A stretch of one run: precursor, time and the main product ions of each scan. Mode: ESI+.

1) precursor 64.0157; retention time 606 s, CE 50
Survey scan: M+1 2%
53.467	100

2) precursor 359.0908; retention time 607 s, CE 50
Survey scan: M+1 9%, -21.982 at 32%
296.228	28
191.040	100
117.324	36
97.304	32
81.402	33

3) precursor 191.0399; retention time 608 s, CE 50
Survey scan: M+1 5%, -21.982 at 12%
191.040	100
184.686	23
168.510	22
126.936	21
125.690	19
116.552	22
78.752	19
56.415	22
47.825	19

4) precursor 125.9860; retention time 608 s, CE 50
121.015	63
108.045	100
46.677	58
44.260	72
41.976	68

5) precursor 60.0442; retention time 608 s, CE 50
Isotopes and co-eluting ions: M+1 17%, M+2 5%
60.044	100
43.018	39
42.034	3

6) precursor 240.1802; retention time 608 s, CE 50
225.988	100
68.722	78
66.855	88

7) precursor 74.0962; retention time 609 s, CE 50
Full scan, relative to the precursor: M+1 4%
74.096	100
46.065	10

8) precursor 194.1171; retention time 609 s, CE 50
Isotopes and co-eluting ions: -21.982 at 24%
194.117	68
157.150	8
135.044	100
107.049	21
58.065	23

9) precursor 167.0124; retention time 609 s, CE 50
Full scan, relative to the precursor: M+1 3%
90.445	16
84.960	100
59.304	15
44.525	17
40.499	17

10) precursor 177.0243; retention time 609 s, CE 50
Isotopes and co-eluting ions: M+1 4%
177.025	100
159.998	47
131.863	27
57.035	26

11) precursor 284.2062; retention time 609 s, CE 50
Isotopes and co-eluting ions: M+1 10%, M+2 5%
272.197	81
263.522	82
141.348	77
120.136	80
118.675	76
109.540	83
52.746	71
51.648	100

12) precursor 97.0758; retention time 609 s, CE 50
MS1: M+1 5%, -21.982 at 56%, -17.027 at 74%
97.076	100
62.480	10

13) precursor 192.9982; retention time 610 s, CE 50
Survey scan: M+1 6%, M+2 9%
147.533	89
119.433	100
89.697	82
86.602	97
47.368	84

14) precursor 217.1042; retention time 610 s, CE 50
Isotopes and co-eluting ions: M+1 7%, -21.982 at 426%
172.289	93
128.178	93
117.909	87
111.861	100
81.550	79
80.476	98
66.497	90
56.200	90

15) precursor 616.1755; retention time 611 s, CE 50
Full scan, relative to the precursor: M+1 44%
616.177	100
557.162	73
498.151	75
497.145	44
122.151	15
91.920	14
73.067	18

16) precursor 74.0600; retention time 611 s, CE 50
74.060	5
46.065	100

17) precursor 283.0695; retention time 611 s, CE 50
247.197	72
239.106	100
140.503	78
94.692	84
88.219	74
83.975	89
58.262	70

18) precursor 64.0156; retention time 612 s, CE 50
61.768	89
57.623	100
47.633	94

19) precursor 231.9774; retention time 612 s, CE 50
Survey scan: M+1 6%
196.393	93
136.169	79
110.516	87
93.920	85
82.627	99
79.961	91
75.470	100
55.491	84
53.342	97

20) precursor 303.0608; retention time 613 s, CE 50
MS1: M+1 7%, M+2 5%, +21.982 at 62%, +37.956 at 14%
262.267	35
247.935	35
189.018	72
145.029	83
128.002	37
127.017	34
109.992	100
97.992	49

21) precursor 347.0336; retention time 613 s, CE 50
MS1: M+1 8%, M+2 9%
292.584	38
203.629	39
192.999	100
187.248	35
174.359	35
59.610	38

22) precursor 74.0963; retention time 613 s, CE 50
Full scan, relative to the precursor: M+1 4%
74.096	100
46.065	10

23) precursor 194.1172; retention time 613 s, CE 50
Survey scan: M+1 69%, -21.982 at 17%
194.118	47
135.044	100
107.049	26
58.065	28

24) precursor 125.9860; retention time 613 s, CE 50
108.044	100
50.909	37
48.533	36

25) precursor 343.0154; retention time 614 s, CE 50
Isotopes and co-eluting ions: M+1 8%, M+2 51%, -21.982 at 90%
281.999	100
137.547	94
66.864	79
54.349	93
52.105	85

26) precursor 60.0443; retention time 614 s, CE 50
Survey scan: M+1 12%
60.044	100
43.018	39
42.034	2

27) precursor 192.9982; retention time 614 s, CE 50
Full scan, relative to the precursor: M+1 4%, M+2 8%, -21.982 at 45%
135.726	100
130.568	73
127.737	90
49.889	76
44.986	79

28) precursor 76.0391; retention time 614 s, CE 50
48.604	100

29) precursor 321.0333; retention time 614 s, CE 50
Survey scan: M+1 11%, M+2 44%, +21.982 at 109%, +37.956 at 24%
186.016	44
163.001	61
160.985	47
144.991	100
93.875	32

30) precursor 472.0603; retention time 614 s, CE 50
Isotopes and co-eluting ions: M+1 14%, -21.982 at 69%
226.973	100
128.956	85
76.987	70
65.697	72
54.871	71

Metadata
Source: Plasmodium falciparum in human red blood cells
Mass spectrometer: Thermo Orbitrap Exploris 240
Time: 12 h
Health: infected
Strain: PfD7-GFP
Dose: 41 µM
Material: red blood cells
Sample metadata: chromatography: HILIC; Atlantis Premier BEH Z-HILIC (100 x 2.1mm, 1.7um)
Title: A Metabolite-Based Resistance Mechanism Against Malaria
